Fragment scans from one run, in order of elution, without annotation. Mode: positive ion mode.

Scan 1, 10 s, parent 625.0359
289.9447[1%]
290.9287[1%]
329.9571[1%]
331.9519[2%]
351.9601[2%]
393.9694[4%]
413.9776[3%]
415.9753[2%]
455.9873[3%]
457.9844[1%]
475.9947[4%]
477.9894[7%]
478.9958[1%]
540.0062[14%]
541.0074[5%]
558.0182[5%]
559.0171[2%]
622.0289[100%]
623.0321[35%]

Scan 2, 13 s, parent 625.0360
289.9402[1%]
290.9254[1%]
331.9544[3%]
351.9595[1%]
393.9698[4%]
413.9757[2%]
415.9734[2%]
455.9872[2%]
475.9936[4%]
477.9888[6%]
478.9894[1%]
540.0057[14%]
541.0084[3%]
558.0155[5%]
559.0186[1%]
622.0284[100%]
623.0314[34%]

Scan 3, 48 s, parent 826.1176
146.0591[2%]
159.0913[1%]
188.0695[30%]
189.0730[4%]
205.0972[7%]
206.0996[1%]
540.0052[2%]
622.0287[100%]
623.0322[12%]
624.0354[2%]

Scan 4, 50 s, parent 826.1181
146.0596[2%]
188.0701[28%]
189.0740[3%]
205.0960[8%]
540.0048[2%]
622.0291[100%]
623.0331[12%]
624.0342[2%]

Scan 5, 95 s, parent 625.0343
269.9368[1%]
289.9428[1%]
290.9261[1%]
331.9545[2%]
351.9605[1%]
393.9705[3%]
413.9760[2%]
415.9712[2%]
455.9872[3%]
457.9857[1%]
475.9903[3%]
477.9902[5%]
478.9912[1%]
540.0061[13%]
541.0084[4%]
558.0164[5%]
559.0167[1%]
622.0286[100%]
623.0315[33%]

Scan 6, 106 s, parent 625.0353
289.9430[1%]
331.9529[2%]
351.9606[1%]
393.9700[4%]
413.9749[2%]
415.9697[2%]
455.9879[3%]
475.9929[3%]
477.9895[5%]
478.9914[1%]
540.0057[15%]
541.0084[4%]
558.0161[4%]
559.0191[1%]
622.0287[100%]
623.0312[35%]

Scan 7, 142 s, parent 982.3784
111.0486[6%]
129.0546[11%]
147.0657[17%]
153.0611[6%]
163.0592[20%]
166.0856[6%]
239.0875[8%]
255.0854[10%]
257.1080[7%]
262.1299[26%]
272.1060[8%]
290.1183[13%]
293.1369[10%]
309.1165[24%]
325.1087[10%]
347.1812[100%]
348.1782[11%]
537.2312[23%]
640.2505[6%]
697.3011[14%]
698.3030[6%]
859.3667[11%]

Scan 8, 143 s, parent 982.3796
129.0545[22%]
145.0513[16%]
147.0628[11%]
163.0572[15%]
183.0831[9%]
204.0862[6%]
230.1008[6%]
244.1120[7%]
262.1277[17%]
263.1324[8%]
273.0924[7%]
275.1187[6%]
290.1272[29%]
293.1218[10%]
309.1172[19%]
310.1200[15%]
347.1819[100%]
348.1829[17%]
537.2250[18%]
622.0417[7%]
697.3171[8%]
698.3160[7%]

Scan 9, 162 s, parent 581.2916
102.0936[6%]
138.0577[4%]
169.1130[4%]
226.0982[3%]
259.1380[3%]
276.1682[3%]
302.1951[4%]
335.0801[4%]
337.1114[4%]
340.0371[3%]
412.7745[3%]
414.1053[3%]
441.3318[12%]
442.3404[5%]
457.5485[4%]
476.2441[3%]
501.3359[100%]
502.3405[18%]
503.3360[8%]
548.2106[3%]
565.2911[3%]
581.2936[27%]

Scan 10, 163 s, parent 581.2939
102.0889[7%]
118.0686[5%]
128.0810[4%]
129.1004[5%]
139.0840[5%]
142.0506[5%]
150.0564[4%]
151.0733[4%]
157.0650[8%]
277.1461[6%]
318.1831[7%]
356.0898[4%]
368.2265[4%]
419.1797[5%]
426.1504[4%]
441.1197[5%]
441.3307[12%]
448.9337[4%]
501.2894[6%]
501.3367[100%]
502.3333[25%]
581.3010[28%]

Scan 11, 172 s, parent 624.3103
289.9429[1%]
331.9539[2%]
351.9617[1%]
393.9712[4%]
413.9774[2%]
415.9742[2%]
455.9886[3%]
475.9941[4%]
477.9882[5%]
540.0068[14%]
541.0057[2%]
558.0173[5%]
622.0289[100%]

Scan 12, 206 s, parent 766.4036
86.0976[10%]
136.0754[8%]
183.1127[11%]
200.1377[11%]
211.1003[10%]
215.1379[20%]
228.1329[100%]
229.1376[22%]
268.1661[12%]
329.1847[8%]
341.2182[8%]
363.2121[7%]
373.2098[40%]
374.2120[14%]
424.2544[12%]
425.2400[8%]
442.2625[15%]
545.7744[8%]
546.2644[9%]
589.2836[8%]
622.0415[7%]
718.3420[20%]

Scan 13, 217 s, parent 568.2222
107.0506[1%]
107.0857[1%]
110.0677[2%]
120.0790[1%]
129.1040[2%]
151.0742[2%]
159.0748[1%]
191.0910[2%]
196.1122[11%]
197.1176[100%]
198.1207[13%]
215.1416[3%]
219.0695[1%]
235.0722[2%]
273.1460[2%]
277.1930[2%]
289.0912[2%]
310.0966[1%]
332.1734[2%]
433.1660[2%]
444.2740[2%]
452.1993[2%]

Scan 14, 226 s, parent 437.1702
93.0780[5%]
126.0894[5%]
133.0954[3%]
146.0620[5%]
281.0358[5%]
291.0670[5%]
316.1648[4%]
318.0481[6%]
319.0706[4%]
335.2047[5%]
346.0707[4%]
348.0779[4%]
349.0698[13%]
350.1006[3%]
366.0925[7%]
367.1035[5%]
378.0996[100%]
379.1017[33%]
380.1063[5%]
420.1442[41%]
421.1460[4%]
437.1671[7%]

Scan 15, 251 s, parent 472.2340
97.0660[5%]
109.0628[4%]
114.0546[5%]
140.0872[4%]
165.0602[5%]
167.0240[6%]
173.0935[4%]
175.1119[9%]
182.0964[14%]
183.1019[100%]
183.1558[4%]
184.1075[11%]
185.1075[4%]
196.1538[4%]
211.1355[5%]
245.0950[4%]
249.1553[4%]
296.1674[6%]
322.1784[4%]
455.2894[4%]
469.3091[5%]
470.3215[5%]

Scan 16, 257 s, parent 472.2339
182.0957[11%]
183.1020[100%]
184.1044[12%]
345.1421[3%]
346.1504[1%]

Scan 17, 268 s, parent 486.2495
183.1008[2%]
196.1114[10%]
197.1175[100%]
198.1210[12%]

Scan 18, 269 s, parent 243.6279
89.0410[9%]
92.0617[5%]
95.0863[12%]
130.0640[6%]
132.0727[6%]
146.9593[7%]
156.0491[6%]
159.0619[7%]
166.0763[7%]
168.0825[8%]
169.0894[9%]
171.1197[6%]
177.0182[5%]
181.0894[8%]
182.0947[58%]
183.1007[100%]
184.1088[19%]
188.9386[5%]
195.1022[5%]
197.1150[31%]
228.2305[9%]

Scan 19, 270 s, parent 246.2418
106.0851[5%]
115.0547[8%]
123.1205[5%]
124.0466[6%]
126.9523[6%]
132.0434[7%]
136.9296[5%]
162.0959[5%]
165.0118[7%]
180.0929[6%]
183.0992[12%]
184.1960[5%]
186.0995[5%]
197.1125[7%]
228.2328[28%]
234.0986[5%]
246.2447[100%]

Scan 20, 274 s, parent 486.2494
182.0942[1%]
196.1111[12%]
197.1176[100%]
198.1212[12%]

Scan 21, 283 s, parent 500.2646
196.1110[3%]
197.1176[34%]
198.1213[6%]
210.1269[8%]
211.1334[100%]
212.1370[16%]
213.1408[1%]
485.2424[2%]
500.2646[24%]

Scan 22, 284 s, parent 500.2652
195.1059[1%]
196.1117[9%]
197.1176[62%]
198.1215[6%]
210.1270[12%]
211.0965[7%]
211.1333[100%]
212.1009[1%]
212.1364[14%]
485.2401[1%]
500.2656[15%]

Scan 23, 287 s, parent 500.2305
120.0822[2%]
159.1111[2%]
169.0983[2%]
175.1478[2%]
183.1000[4%]
184.0919[4%]
187.1478[2%]
196.1130[2%]
197.1167[24%]
198.1207[3%]
210.0914[13%]
210.1244[9%]
211.0976[85%]
211.1334[100%]
212.1009[13%]
212.1383[17%]
213.1400[4%]
238.1707[2%]
306.0826[2%]
398.2922[2%]
484.2459[2%]
497.3337[3%]

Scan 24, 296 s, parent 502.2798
114.0538[3%]
145.1015[4%]
149.1007[2%]
173.1335[2%]
175.1510[2%]
183.1038[3%]
184.0842[4%]
187.1481[2%]
193.1608[2%]
196.1121[14%]
197.1173[100%]
198.1215[9%]
210.0915[4%]
210.1269[9%]
211.0970[31%]
211.1329[70%]
212.0994[4%]
212.1364[8%]
225.1613[2%]
467.3128[2%]
487.2595[2%]
502.2814[61%]

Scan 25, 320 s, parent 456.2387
107.0870[1%]
109.0996[1%]
119.0850[2%]
163.1097[1%]
166.0752[3%]
179.1049[1%]
182.0961[15%]
183.1022[100%]
184.1047[8%]
185.1095[2%]
185.1314[2%]
201.1608[1%]
209.0571[7%]
210.0590[2%]
250.0700[1%]
251.0634[3%]
269.0775[2%]
295.0891[3%]
296.0993[2%]
313.0996[1%]
407.2163[2%]
408.2232[2%]

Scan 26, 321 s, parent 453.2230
164.0703[14%]
178.0832[6%]
183.1028[28%]
205.0650[7%]
207.0754[7%]
208.0568[15%]
209.0558[100%]
223.0715[12%]
223.1043[8%]
224.0885[14%]
249.0909[25%]
250.0728[24%]
251.0667[60%]
252.0711[12%]
267.1012[11%]
269.0750[32%]
269.1151[12%]
295.0924[64%]
296.0978[8%]
313.1017[17%]
407.2169[19%]
425.2313[17%]

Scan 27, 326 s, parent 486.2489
83.0869[7%]
107.0846[5%]
121.1001[4%]
146.0584[20%]
159.1145[6%]
164.0678[9%]
173.1297[7%]
187.1470[5%]
197.0810[4%]
197.1179[4%]
198.0887[12%]
199.0840[4%]
199.1454[4%]
201.1660[4%]
203.1773[4%]
212.1083[11%]
213.1132[100%]
213.1568[5%]
214.1157[16%]
225.1190[4%]
274.1441[12%]
439.3337[4%]

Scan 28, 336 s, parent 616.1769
109.0680[1%]
217.0687[1%]
354.1027[1%]
475.9975[1%]
498.1499[3%]
499.1520[1%]
523.2840[1%]
524.2781[1%]
543.1451[1%]
549.3242[1%]
555.1671[3%]
556.1783[1%]
557.1633[45%]
557.2738[1%]
558.1656[17%]
559.1613[2%]
561.2087[1%]
571.2946[1%]
590.2177[1%]
599.2855[1%]
614.1826[8%]
616.1751[100%]

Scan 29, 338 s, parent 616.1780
175.1519[3%]
185.0987[4%]
194.1339[2%]
196.0758[2%]
254.1408[2%]
326.1479[2%]
381.2420[3%]
411.2002[2%]
498.1515[3%]
499.1537[2%]
523.2824[3%]
539.2632[2%]
544.1675[2%]
555.1686[4%]
556.1760[2%]
557.1650[48%]
558.0207[2%]
558.1673[16%]
595.3193[2%]
614.1833[6%]
614.2831[6%]
616.1759[100%]

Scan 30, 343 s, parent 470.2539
182.0954[1%]
183.1015[8%]
184.1071[1%]
187.1461[1%]
196.1109[11%]
197.1175[100%]
198.1205[13%]
470.2550[2%]

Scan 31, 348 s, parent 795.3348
119.0793[7%]
120.0824[15%]
129.1051[11%]
136.0817[11%]
145.1211[7%]
157.0950[7%]
171.1129[8%]
311.1719[9%]
359.2415[9%]
371.1820[7%]
387.1797[8%]
409.1622[100%]
410.1717[38%]
426.7479[8%]
437.2036[7%]
499.2177[7%]
503.2913[7%]
590.8989[7%]
621.3033[7%]
623.2906[8%]
627.6210[7%]
744.4276[7%]

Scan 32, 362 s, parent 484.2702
196.1112[10%]
197.1178[91%]
198.1209[15%]
210.1278[9%]
211.1332[100%]
212.1391[15%]
213.1428[2%]
466.2620[1%]
469.2459[6%]
470.2495[1%]
484.2698[70%]

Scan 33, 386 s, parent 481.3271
119.0807[3%]
125.0013[4%]
135.1155[4%]
153.0324[3%]
163.0750[5%]
165.0941[4%]
203.1532[3%]
223.1621[4%]
230.9572[3%]
308.9769[4%]
309.8355[5%]
326.2914[4%]
335.4107[4%]
379.7902[4%]
392.7272[3%]
395.1980[4%]
399.1284[4%]
447.1800[4%]
461.3593[4%]
478.3202[4%]
479.3293[6%]
481.3279[100%]

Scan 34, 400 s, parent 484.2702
113.0644[1%]
156.9918[2%]
181.0859[2%]
183.1024[3%]
187.1487[2%]
190.0477[1%]
196.1120[15%]
196.9722[2%]
197.1177[100%]
197.1991[1%]
198.1221[22%]
199.1271[3%]
203.0136[2%]
301.1370[2%]
317.1568[1%]
318.9341[1%]
323.3328[1%]
377.2226[2%]
424.2831[1%]
481.3298[18%]
481.3903[2%]
482.3317[7%]

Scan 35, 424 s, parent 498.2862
196.1115[5%]
197.1174[46%]
198.1211[6%]
210.1275[8%]
211.1335[100%]
212.1366[18%]
213.1393[1%]
225.1494[1%]
483.2633[3%]
498.2857[34%]

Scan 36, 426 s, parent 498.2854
196.1114[8%]
197.1179[49%]
198.1211[6%]
210.1276[12%]
211.1334[100%]
212.1368[15%]
213.1383[1%]
225.1481[1%]
483.2606[2%]
498.2844[28%]

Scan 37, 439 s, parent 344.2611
81.0719[6%]
87.0269[6%]
88.0211[10%]
100.0305[3%]
101.0421[4%]
115.0580[5%]
120.0085[5%]
133.1010[4%]
137.1321[3%]
149.0101[4%]
176.0181[3%]
238.2523[4%]
240.2693[100%]
241.2723[23%]
254.9115[3%]
255.2094[13%]
264.2674[6%]
281.2245[4%]
298.2557[58%]
299.2545[6%]
327.2360[7%]
344.2603[35%]

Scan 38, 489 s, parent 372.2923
77.0390[5%]
101.0403[7%]
104.9670[6%]
127.0543[6%]
145.0317[7%]
161.0086[5%]
185.9677[5%]
203.2319[4%]
211.1184[5%]
220.8752[5%]
229.9428[5%]
261.0995[5%]
261.1358[4%]
268.2989[100%]
269.3034[26%]
283.2458[11%]
309.2592[5%]
326.2890[58%]
327.2903[16%]
355.2686[5%]
370.2231[5%]
372.2946[55%]

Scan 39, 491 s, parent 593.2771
123.1148[1%]
233.0850[1%]
293.2001[1%]
294.2122[2%]
340.9684[2%]
388.2349[1%]
447.1998[1%]
459.2140[2%]
460.2137[2%]
461.2276[3%]
463.2442[1%]
473.2356[1%]
493.2535[1%]
505.2266[4%]
506.2258[1%]
515.2301[1%]
533.2581[25%]
534.2537[8%]
535.2592[2%]
566.2439[2%]
591.4617[8%]
593.2746[100%]

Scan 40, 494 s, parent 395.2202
116.9831[20%]
131.0000[16%]
145.0140[18%]
148.9605[17%]
149.0079[18%]
156.9787[16%]
158.9925[16%]
169.0169[14%]
170.9950[27%]
173.0120[25%]
174.9900[80%]
176.9851[27%]
177.0056[48%]
185.0094[20%]
189.0048[100%]
191.0013[19%]
191.0200[22%]
195.0671[21%]
199.0249[18%]
203.0187[24%]
313.1656[16%]
367.1979[19%]

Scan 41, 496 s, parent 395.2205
116.9772[16%]
145.0130[27%]
148.9620[20%]
156.9786[26%]
157.0154[15%]
161.0088[17%]
170.9958[27%]
172.9869[19%]
173.0112[24%]
174.9893[100%]
176.9857[31%]
177.0026[33%]
181.0531[14%]
185.0107[36%]
189.0052[91%]
191.0179[18%]
199.0250[27%]
203.0215[31%]
209.0846[15%]
313.1676[15%]
365.1974[14%]
367.1962[23%]

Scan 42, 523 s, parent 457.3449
99.0256[9%]
116.0532[10%]
117.9625[7%]
132.1017[8%]
140.1060[9%]
157.1058[8%]
172.0802[28%]
183.0985[14%]
218.0831[7%]
222.9301[7%]
238.2541[10%]
240.2684[30%]
251.2493[7%]
255.0427[9%]
264.2666[13%]
298.2571[100%]
299.2573[27%]
302.0215[7%]
308.3235[8%]
327.2386[7%]
354.3345[19%]
411.3376[8%]

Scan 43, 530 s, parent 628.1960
223.0629[44%]
224.0642[9%]
225.0433[40%]
226.0450[11%]
266.9987[13%]
268.9848[9%]
281.0490[12%]
285.0097[26%]
286.0125[11%]
299.0617[36%]
300.0640[14%]
302.0648[10%]
303.0196[23%]
355.0683[100%]
356.0716[48%]
357.0611[11%]
359.0224[33%]
360.0308[21%]
371.1019[22%]
372.1018[19%]
373.0848[11%]
429.0909[20%]

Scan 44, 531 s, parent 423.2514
116.9766[16%]
130.9982[11%]
143.0007[15%]
148.9597[17%]
155.0346[14%]
156.9795[22%]
158.9763[12%]
158.9971[17%]
167.0346[13%]
170.9965[26%]
172.9917[18%]
173.0103[16%]
174.9888[69%]
175.9914[13%]
177.0012[14%]
181.0523[15%]
185.0093[26%]
189.0053[100%]
191.0042[27%]
195.0683[20%]
203.0209[18%]
395.2284[26%]

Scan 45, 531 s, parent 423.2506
131.0001[19%]
134.9946[21%]
142.9769[15%]
148.9590[22%]
149.0121[17%]
156.9781[30%]
157.0174[20%]
158.9946[36%]
170.9973[27%]
171.0335[18%]
173.0079[44%]
174.9900[100%]
176.9855[26%]
177.0076[20%]
189.0061[81%]
191.0065[25%]
191.0231[25%]
195.0669[21%]
203.0220[36%]
341.1991[16%]
359.2068[15%]
395.2300[22%]

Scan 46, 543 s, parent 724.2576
86.0964[1%]
172.9997[1%]
320.2579[1%]
335.1807[1%]
367.0793[1%]
549.2064[2%]
611.1438[1%]
627.1730[2%]
629.1613[2%]
667.1979[7%]
668.2094[1%]
669.2026[1%]
677.2405[2%]
683.2308[100%]
684.2356[40%]
684.3218[1%]
685.2285[45%]
686.2328[7%]
687.2139[2%]
701.2333[2%]
701.2940[1%]
703.2448[1%]

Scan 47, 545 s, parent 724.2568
130.0540[1%]
203.0218[1%]
216.0608[1%]
349.0687[1%]
415.1080[2%]
510.1833[1%]
627.1759[3%]
628.1590[1%]
628.5774[2%]
629.1756[2%]
667.1980[6%]
668.2035[5%]
669.1985[4%]
683.2335[100%]
683.3619[2%]
684.2341[30%]
685.2328[50%]
685.3181[1%]
686.2313[10%]
687.2082[2%]
701.2435[3%]
704.2524[2%]

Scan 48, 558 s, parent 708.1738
124.9955[7%]
167.0553[9%]
184.0725[23%]
204.9280[7%]
223.1821[8%]
225.0678[9%]
287.0086[7%]
355.0690[11%]
356.0673[15%]
357.0607[8%]
358.0621[8%]
359.0270[10%]
361.0172[7%]
362.0240[7%]
363.0259[8%]
381.8600[7%]
410.7796[7%]
489.6617[7%]
522.1664[7%]
587.3805[7%]
622.0251[11%]
708.1714[100%]

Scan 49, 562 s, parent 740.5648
161.0008[6%]
168.0710[5%]
205.0787[5%]
219.8936[6%]
311.1596[5%]
461.2217[5%]
511.7586[5%]
578.5050[14%]
617.0248[5%]
740.5684[100%]

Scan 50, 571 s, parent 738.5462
99.0534[6%]
137.0737[5%]
237.0789[8%]
258.1671[5%]
284.8199[12%]
293.8275[6%]
318.0391[6%]
340.3140[5%]
350.3402[5%]
473.0829[5%]
622.0369[7%]
738.5503[100%]

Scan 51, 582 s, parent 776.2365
223.0639[44%]
224.0638[8%]
225.0437[18%]
267.0067[11%]
281.0504[11%]
285.0090[22%]
297.0824[13%]
299.0611[86%]
300.0616[8%]
301.0640[9%]
303.0226[11%]
341.0249[7%]
355.0703[100%]
356.0751[40%]
357.0660[10%]
359.0279[51%]
360.0294[14%]
371.0991[42%]
372.1104[10%]
373.0802[14%]
429.0906[17%]
430.0878[15%]

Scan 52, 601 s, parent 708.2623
317.0368[2%]
333.0623[3%]
335.0683[3%]
417.1284[3%]
433.1188[7%]
611.1768[3%]
651.2136[7%]
652.2086[5%]
653.2180[4%]
654.2017[2%]
667.2355[100%]
667.3235[2%]
667.7360[9%]
668.2388[38%]
668.7349[3%]
669.2343[47%]
670.2314[13%]
671.2067[4%]
685.2460[6%]
686.2403[3%]
687.2424[3%]
708.2594[3%]

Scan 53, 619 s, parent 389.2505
162.0618[6%]
163.0096[5%]
175.0325[6%]
210.1138[6%]
215.1306[6%]
229.0984[6%]
285.8223[5%]
329.2115[6%]
354.9861[6%]
387.1937[6%]
387.2356[23%]
387.2774[13%]
389.2553[100%]

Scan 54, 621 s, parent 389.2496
80.9471[5%]
112.9530[6%]
135.0043[8%]
138.9074[6%]
177.0717[8%]
225.0704[5%]
298.3308[5%]
387.2305[17%]
389.2519[100%]

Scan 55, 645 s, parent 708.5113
158.9623[1%]
254.8253[2%]
383.1420[2%]
439.0227[1%]
439.2017[11%]
440.2056[5%]
495.2657[74%]
496.2719[23%]
497.2725[4%]
551.3275[100%]
552.3296[45%]
552.3920[2%]
553.3373[5%]
607.3923[90%]
608.3969[32%]
609.3956[6%]
663.4539[59%]
664.4570[24%]
665.4605[9%]
706.1459[5%]
706.4855[3%]
706.8176[2%]

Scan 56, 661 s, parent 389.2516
118.9723[9%]
136.9665[9%]
162.0434[9%]
173.0055[6%]
184.8838[6%]
192.0066[8%]
197.0785[7%]
215.2591[6%]
221.0539[6%]
259.0531[6%]
331.1574[6%]
387.2405[21%]
387.2710[20%]
389.2516[100%]

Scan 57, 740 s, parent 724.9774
582.0182[11%]
599.9332[2%]
602.0221[8%]
617.9540[2%]
619.9606[2%]
637.9466[3%]
643.9387[2%]
661.9529[2%]
663.9466[4%]
665.9460[3%]
681.9479[12%]
682.9557[3%]
683.9510[27%]
684.9567[4%]
685.9499[9%]
701.9615[100%]
702.9600[20%]
703.9611[33%]
704.9554[5%]
711.9540[10%]
713.9614[7%]
724.9673[2%]

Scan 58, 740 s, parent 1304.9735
602.0254[1%]
622.0244[1%]
663.9378[1%]
681.9529[2%]
683.9507[21%]
684.9629[2%]
685.9534[5%]
701.9613[100%]
702.9584[13%]
703.9615[38%]
704.9648[7%]
705.9877[1%]
711.9577[11%]
713.9527[4%]
1304.9675[16%]

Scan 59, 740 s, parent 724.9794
561.0025[2%]
562.0096[2%]
582.0201[11%]
602.0209[12%]
619.9542[2%]
637.9508[5%]
638.9542[2%]
643.9387[2%]
661.9548[3%]
663.9433[3%]
665.9343[2%]
681.9577[16%]
683.9487[21%]
684.9615[4%]
685.9536[10%]
701.9615[100%]
702.9593[13%]
703.9589[43%]
704.9548[4%]
711.9501[13%]
713.9622[7%]
724.9737[5%]

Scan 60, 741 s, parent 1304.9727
602.0245[1%]
622.0212[2%]
681.9562[4%]
683.9537[20%]
684.9463[3%]
685.9489[8%]
701.9603[100%]
702.9652[15%]
703.9586[41%]
704.9566[4%]
705.9691[1%]
711.9564[10%]
712.9651[2%]
713.9492[3%]
1304.9719[20%]

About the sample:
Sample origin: Mus musculus
Mass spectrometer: impact
Study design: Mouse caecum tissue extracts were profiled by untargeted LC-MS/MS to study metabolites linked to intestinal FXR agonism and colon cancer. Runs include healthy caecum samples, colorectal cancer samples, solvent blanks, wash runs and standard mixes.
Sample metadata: material: caecum tissue; extract: methanol-water (1:1); health: healthy; method: C18 RP-UHPLC, Bruker Maxis Impact, positive ESI
Project: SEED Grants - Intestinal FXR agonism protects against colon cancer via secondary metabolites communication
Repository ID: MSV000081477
